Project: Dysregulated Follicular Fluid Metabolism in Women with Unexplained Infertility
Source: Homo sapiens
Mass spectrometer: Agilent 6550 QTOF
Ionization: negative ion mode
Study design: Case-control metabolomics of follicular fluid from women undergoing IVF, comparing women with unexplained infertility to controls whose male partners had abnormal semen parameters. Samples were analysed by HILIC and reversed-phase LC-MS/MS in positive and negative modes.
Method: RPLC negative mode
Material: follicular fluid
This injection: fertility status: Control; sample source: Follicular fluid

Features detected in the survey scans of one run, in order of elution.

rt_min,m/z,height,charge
0.19,260.7858,3.9e2,-
0.19,112.9035,3.2e2,-
0.20,192.8854,5.8e2,-
0.20,212.8941,3.6e2,-
0.22,141.8879,1.0e3,-
0.24,314.8781,4.3e2,-
0.24,254.7665,3.6e2,-
0.27,154.9463,6.8e2,-
0.27,280.9805,4.3e2,-
0.27,408.8996,3.8e2,-
0.31,268.7990,3.7e2,-
0.34,182.9507,3.4e2,-
0.36,234.9232,5.1e2,-
0.36,176.9157,4.7e2,-
0.36,310.9117,4.5e2,-
0.37,131.8838,4.8e2,-
0.37,157.9065,3.7e2,-
0.39,130.9901,4.4e2,-
0.41,186.8717,3.8e2,-
0.41,141.8689,3.7e2,-
0.42,202.7997,5.0e2,-
0.44,200.8016,1.3e3,-
0.44,200.9195,4.7e2,-
0.44,168.9445,4.2e2,-
0.44,312.8756,4.2e2,-
0.46,270.9072,6.9e2,-
0.49,158.9179,7.6e2,-
0.49,125.8717,5.3e2,-
0.49,162.0174,4.7e2,-
0.49,266.9844,3.9e2,-
0.49,216.9891,3.5e2,-
0.51,157.8577,5.0e2,-
0.51,254.9850,3.3e2,-
0.53,182.9556,4.2e2,-
0.54,170.8304,5.6e2,-
0.54,252.9407,3.9e2,-
0.56,258.8158,4.8e2,-
0.56,152.8796,4.5e2,-
0.58,192.8829,7.3e2,-
0.58,212.8912,3.1e2,-
0.59,159.8436,1.1e3,-
0.59,331.9179,3.8e2,-
0.61,116.9936,4.5e2,-
0.63,117.9267,4.2e2,-
0.64,217.8473,5.6e2,-
0.68,141.8681,4.9e2,-
0.68,332.9195,3.5e2,-
0.68,130.9904,3.2e2,-
0.70,198.8024,1.9e3,-
0.70,152.8811,4.1e2,-
0.70,194.8796,3.0e2,-
0.71,218.9292,5.9e2,-
0.73,204.9883,4.4e2,-
0.73,176.9129,3.4e2,-
0.75,165.8349,4.7e2,-
0.75,154.9897,4.3e2,-
0.75,202.7994,3.9e2,-
0.76,135.8925,6.0e2,-
0.76,177.8407,5.1e2,-
0.76,256.8207,3.4e2,-
0.76,228.8603,3.1e2,-
0.78,208.9023,8.5e2,-
0.80,170.8362,6.6e2,-
0.80,220.8406,4.1e2,-
0.80,155.9082,3.9e2,-
0.81,184.8745,8.1e2,-
0.83,268.7964,4.2e2,-
0.87,346.8881,8.3e2,-
0.87,205.8379,6.4e2,-
0.87,118.0277,5.2e2,-
0.87,230.9016,4.0e2,-
0.87,331.9177,3.3e2,-
0.88,156.9533,1.2e3,-
0.88,157.8605,7.7e2,-
0.88,234.9263,6.8e2,-
0.88,115.9180,5.7e2,-
0.88,210.9294,5.5e2,-
0.88,312.8795,5.2e2,-
0.88,192.8831,4.9e2,-
0.88,168.8493,3.5e2,-
0.90,154.9437,5.3e2,-
0.90,170.9848,4.2e2,-
0.90,125.8714,3.9e2,-
0.92,208.9002,9.5e2,-
0.93,259.8121,1.3e3,-
0.93,192.9872,4.6e2,-
0.95,408.8992,4.3e2,-
0.95,168.9461,4.2e2,-
0.95,254.9850,3.4e2,-
0.97,178.8305,3.0e2,-
0.98,156.9484,1.1e3,-
1.14,284.7714,9.2e2,-
1.22,216.0320,1.5e3,-
1.30,588.8301,2.3e3,-
1.30,107.0478,2.3e3,-
1.30,111.0064,1.8e3,-
1.30,646.7920,1.7e3,-
1.30,428.9347,1.6e3,-
1.30,426.9391,1.5e3,-
1.30,484.8926,1.4e3,-
1.30,146.0449,1.4e3,-
1.30,135.0292,1.1e3,-
1.39,454.0766,2.1e3,-
1.39,188.0048,1.8e3,-
1.39,474.9503,1.7e3,-
1.39,556.8822,1.5e3,-
1.39,578.9064,1.4e3,-
1.45,350.7712,1.8e3,-
1.45,376.7847,1.7e3,-
1.45,354.7686,1.6e3,-
1.45,563.1280,1.5e3,-
1.45,114.0532,1.5e3,-
1.45,378.7832,1.4e3,-
1.45,296.8471,9.5e2,-
1.45,402.8010,6.9e2,-
1.51,201.0980,2.5e3,-
1.51,179.0534,2.4e3,-
1.51,444.9769,1.9e3,-
1.51,172.8778,1.7e3,-
1.51,178.8933,1.5e3,-
1.51,170.8302,1.2e3,-
1.51,420.9609,1.2e3,-
1.51,274.8652,9.9e2,-
1.51,446.9773,8.8e2,-
1.51,226.0068,7.4e2,-
1.51,248.9818,7.4e2,-
1.51,504.9337,6.9e2,-
1.51,239.9849,5.4e2,-
1.51,560.8933,5.2e2,-
1.55,228.8385,2.0e3,-
1.55,263.0979,1.9e3,-
1.55,262.8694,9.4e2,-
1.55,387.0145,8.1e2,-
1.55,281.0658,8.1e2,-
1.55,273.9668,7.3e2,-
1.55,134.0588,7.2e2,-
1.55,513.1704,7.0e2,-
1.55,408.9816,6.2e2,-
1.55,194.9250,4.0e2,-
1.56,150.8814,1.3e3,-
1.56,254.8526,9.5e2,-
1.56,212.8603,8.8e2,-
1.56,227.0998,8.6e2,-
1.56,251.0573,7.8e2,-
1.56,202.1037,6.9e2,-
1.56,286.7970,6.3e2,-
1.56,138.9189,5.9e2,-
1.56,254.9835,5.6e2,-
1.56,257.9901,5.3e2,-
1.56,250.8283,5.0e2,-
1.56,118.9408,4.0e2,-
1.56,283.0633,3.6e2,-
1.58,187.0957,1.2e3,-
1.58,236.0050,8.7e2,-
1.58,260.7821,5.4e2,-
1.58,275.9630,5.1e2,-
1.58,126.9015,5.0e2,-
1.58,208.9007,3.8e2,-
1.58,298.9941,3.5e2,-
1.60,203.7955,9.5e2,-
1.60,262.7802,8.8e2,-
1.60,346.9833,8.4e2,-
1.60,140.9164,6.5e2,-
1.60,232.8308,3.8e2,-
1.65,288.7926,6.3e2,-
1.65,200.9192,5.3e2,-
1.65,289.0289,4.8e2,-
1.65,162.0133,4.4e2,-
1.65,108.8982,2.5e2,-
1.66,191.0127,1.5e3,-
1.66,230.8358,1.3e3,-
1.66,205.8362,7.5e2,-
1.66,228.9852,4.4e2,-
1.66,199.0013,4.1e2,-
1.70,258.0609,1.0e3,-
1.70,204.0372,7.6e2,-
1.70,226.0162,5.9e2,-
1.70,173.8385,5.8e2,-
1.70,180.9853,5.4e2,-
1.70,170.9869,5.3e2,-
1.70,143.8815,4.8e2,-
1.70,159.8533,4.8e2,-
1.70,252.8813,4.2e2,-
1.70,464.1552,3.1e2,-
1.70,455.9134,3.1e2,-
1.71,196.0711,2.4e3,-
1.71,243.0281,1.7e3,-
1.71,369.9436,6.7e2,-
1.71,247.0974,5.9e2,-
1.71,358.9859,4.9e2,-
1.71,168.9459,4.4e2,-
1.73,156.9119,2.3e3,-
1.73,200.8022,1.1e3,-
1.73,145.0844,8.0e2,-
1.73,192.9870,6.4e2,-
1.73,212.0005,5.8e2,-
1.73,164.9233,4.9e2,-
1.73,254.0298,4.3e2,-
1.73,162.0180,4.3e2,-
1.73,410.9686,3.6e2,-
1.73,270.9043,3.1e2,-
1.73,142.9911,2.7e2,-
1.73,316.9833,2.5e2,-
1.75,315.8742,4.1e2,-
1.75,216.9871,3.5e2,-
1.76,313.8742,7.9e2,-
1.76,300.9881,4.5e2,-
1.76,154.9892,3.3e2,-
1.78,112.9346,1.4e3,-
1.78,150.8847,1.2e3,-
1.78,213.0197,9.3e2,-
1.78,352.9969,7.7e2,-
1.78,160.9136,5.4e2,-
1.78,165.8346,4.8e2,-
1.78,179.8388,4.0e2,-
1.78,194.9839,3.9e2,-
1.80,260.7838,5.5e2,-
1.80,289.0371,4.8e2,-
1.80,177.8374,3.7e2,-
1.84,132.9173,8.1e2,-
1.84,236.9096,4.7e2,-
1.84,333.0048,4.1e2,-
1.86,174.9162,8.2e2,-
1.86,184.8740,7.4e2,-
1.90,162.0151,5.1e2,-
1.91,268.7984,7.7e2,-
1.91,206.8587,6.7e2,-
1.91,196.9824,3.5e2,-
1.91,130.9907,3.2e2,-
1.93,170.8307,1.2e3,-
1.93,264.7782,7.6e2,-
1.93,192.8768,5.3e2,-
1.93,217.8453,3.3e2,-
1.95,310.8783,1.4e3,-
1.95,136.8611,1.2e3,-
1.95,174.9194,8.9e2,-
1.95,201.1329,5.5e2,-
1.95,129.8906,4.7e2,-
1.95,348.9848,4.0e2,-
1.96,145.0565,8.8e2,-
1.96,298.9933,5.0e2,-
1.96,254.9855,3.8e2,-
1.96,286.7992,3.2e2,-
1.96,362.9949,3.0e2,-
2.00,316.8735,9.5e2,-
2.00,141.8875,9.1e2,-
2.00,170.9444,3.3e2,-
2.04,302.0968,1.3e3,-
2.04,409.9815,1.1e3,-
2.04,175.8368,7.8e2,-
2.04,210.8973,5.8e2,-
2.04,286.9902,5.6e2,-
2.04,131.8885,5.1e2,-
2.04,401.9700,4.2e2,-
2.04,111.0073,3.1e2,-
2.08,168.0390,2.1e3,-
2.08,350.0246,2.1e3,-
2.08,407.9842,1.2e3,-
2.08,467.9393,7.9e2,-
2.08,607.1277,7.5e2,-
2.08,465.9413,6.8e2,-
2.08,494.1904,6.4e2,-
2.08,154.9467,5.4e2,-
2.08,171.0044,5.2e2,-
2.08,403.9643,4.8e2,-
2.08,461.9209,4.7e2,-
2.08,433.9991,3.7e2,-
2.08,196.8741,3.6e2,-
2.10,352.0208,1.6e3,-
2.10,549.1698,1.0e3,-
2.10,164.9254,5.0e2,-
2.10,459.9258,4.3e2,-
2.12,176.8330,1.6e3,-
2.12,229.0507,1.3e3,-
2.12,132.9191,8.8e2,-
2.12,246.9989,3.1e2,-
2.13,158.9169,6.5e2,-
2.13,297.0379,5.8e2,-
2.13,232.9839,2.9e2,-
2.15,184.8701,6.9e2,-
2.15,256.8202,5.3e2,-
2.15,204.8230,3.7e2,-
2.15,146.0448,3.1e2,-
2.15,324.9900,3.0e2,-
2.18,192.8827,6.8e2,-
2.18,222.8388,5.7e2,-
2.18,354.9960,4.1e2,-
2.21,234.8576,7.3e2,-
2.21,118.0280,6.0e2,-
2.21,154.9581,5.5e2,-
2.21,218.9267,5.0e2,-
2.21,353.0052,5.0e2,-
2.21,270.7960,4.8e2,-
2.21,305.0486,4.4e2,-
2.21,172.9534,4.3e2,-
2.25,223.8360,1.1e3,-
2.25,134.9161,6.0e2,-
2.25,215.0248,5.8e2,-
2.25,210.8952,5.3e2,-
2.26,192.9292,9.1e2,-
2.26,158.8918,8.9e2,-
2.26,270.9093,4.7e2,-
2.26,201.0995,4.5e2,-
2.26,253.8220,4.3e2,-
2.26,280.9859,4.2e2,-
2.28,132.8841,1.4e3,-
2.28,191.0171,8.1e2,-
2.28,266.9859,4.0e2,-
2.30,228.8423,6.6e2,-
2.30,142.9461,5.0e2,-
2.30,234.9267,4.2e2,-
2.31,220.8412,6.8e2,-
2.31,158.8898,6.7e2,-
2.31,114.9314,4.6e2,-
2.33,116.9257,2.3e3,-
2.33,264.7779,6.2e2,-
2.35,216.9870,3.8e2,-
2.35,361.0056,2.8e2,-
2.36,203.0775,5.3e2,-
2.36,280.9811,3.9e2,-
2.36,266.7788,3.7e2,-
2.40,168.8335,8.8e2,-
2.40,205.8367,7.2e2,-
2.40,202.8016,4.7e2,-
2.43,154.9162,1.5e3,-
2.43,203.7970,1.1e3,-
2.43,172.9563,7.0e2,-
2.43,115.9186,5.7e2,-
2.43,135.8930,5.1e2,-
2.43,218.9868,4.0e2,-
2.43,220.9263,3.4e2,-
2.44,196.8077,2.2e3,-
2.44,150.8595,9.9e2,-
2.46,134.8883,2.4e3,-
2.46,136.8899,1.2e3,-
2.48,172.9240,9.4e2,-
2.48,130.9226,8.2e2,-
2.48,217.8472,5.7e2,-
2.49,207.8342,7.4e2,-
2.49,208.9016,6.6e2,-
2.49,131.8876,4.9e2,-
2.49,168.9481,4.6e2,-
2.49,125.8714,3.6e2,-
2.51,162.0178,6.6e2,-
2.53,406.8947,9.5e2,-
2.53,260.7827,4.6e2,-
2.54,210.8978,7.0e2,-
2.54,160.9139,5.3e2,-
2.54,282.9791,3.9e2,-
2.54,145.0601,3.8e2,-
2.54,204.9868,3.4e2,-
2.54,346.9909,3.2e2,-
2.56,136.8863,8.9e2,-
2.56,192.9857,2.9e2,-
2.59,203.7944,1.1e3,-
2.59,142.9475,6.2e2,-
2.59,234.9304,5.3e2,-
2.59,297.8198,3.0e2,-
2.63,116.9939,5.5e2,-
2.63,180.9850,4.9e2,-
2.63,172.9525,3.6e2,-
2.64,110.9072,5.9e2,-
2.64,130.9906,4.1e2,-
2.66,132.8805,1.1e3,-
2.66,154.9467,7.1e2,-
2.66,134.9158,4.6e2,-
2.66,203.0812,4.1e2,-
2.66,264.7790,3.7e2,-
2.66,173.1016,3.7e2,-
2.66,220.9816,2.9e2,-
2.68,117.9255,3.7e2,-
2.69,194.9253,5.0e2,-
2.69,222.8425,4.4e2,-
2.69,178.8313,3.8e2,-
2.71,203.7967,9.4e2,-
2.71,256.7658,3.9e2,-
2.71,300.9925,3.4e2,-
2.73,167.0186,1.1e3,-
2.73,270.9062,6.9e2,-
2.73,179.8378,3.8e2,-
2.74,177.8377,5.6e2,-
2.76,312.8778,1.9e3,-
2.76,230.9855,5.5e2,-
2.79,141.8871,8.5e2,-
2.79,168.8331,8.3e2,-
2.79,310.8739,7.1e2,-
2.79,228.8412,5.0e2,-
2.79,242.9843,4.3e2,-
2.79,182.9524,3.4e2,-
2.84,208.9318,1.0e3,-
2.84,172.9555,5.2e2,-
2.84,180.9885,4.3e2,-
2.86,266.9845,4.0e2,-
2.87,330.9167,1.3e3,-
2.87,125.8719,5.1e2,-
2.87,118.0276,4.3e2,-
2.87,164.9263,2.9e2,-
2.87,218.9268,2.8e2,-
2.89,203.7938,8.7e2,-
2.89,172.9230,8.6e2,-
